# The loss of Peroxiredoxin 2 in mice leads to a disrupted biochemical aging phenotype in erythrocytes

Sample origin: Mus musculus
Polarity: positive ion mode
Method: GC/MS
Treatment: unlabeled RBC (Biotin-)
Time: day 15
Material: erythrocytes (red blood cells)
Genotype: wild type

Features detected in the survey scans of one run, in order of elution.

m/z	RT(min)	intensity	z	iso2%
247.8	3.02	7.2e4	-	-
197.2	3.03	1.1e5	-	-
251.3	3.03	1.5e5	-	-
234.2	3.03	2.5e5	-	-
265.1	3.04	6.9e4	-	-
282.1	3.04	6.1e4	-	-
175.3	3.05	1.9e5	-	-
203.1	3.05	1.5e5	-	-
215.0	3.05	1.5e5	-	-
96.8	3.05	1.1e5	-	-
201.1	3.05	8.1e4	-	-
212.0	3.05	6.0e4	-	-
217.6	3.05	6.4e4	-	-
122.3	3.07	1.3e5	-	-
244.5	3.07	6.8e4	-	-
240.8	3.08	8.9e4	-	-
283.1	3.08	7.3e4	1	-
184.1	3.08	1.0e5	-	-
113.2	3.09	1.0e5	-	-
282.3	3.10	7.6e4	-	-
65.4	3.10	7.8e4	-	-
166.1	3.11	2.1e5	1	-
128.2	3.11	1.1e5	-	-
105.2	3.11	1.0e5	-	-
142.7	3.12	1.2e5	-	-
93.1	3.12	9.1e4	-	-
152.4	3.12	7.6e4	-	-
282.1	3.12	8.2e4	-	-
267.1	3.13	6.1e4	-	-
117.3	3.14	9.5e4	-	-
152.1	3.14	2.7e5	-	-
68.1	3.14	1.5e5	-	-
135.1	3.14	1.4e5	-	-
137.1	3.14	7.3e4	-	-
50.5	3.16	7.7e4	-	-
144.2	3.16	7.4e4	-	-
283.2	3.17	8.9e4	-	-
206.5	3.17	1.6e5	-	-
98.2	3.17	1.3e5	-	-
170.3	3.17	7.6e4	-	-
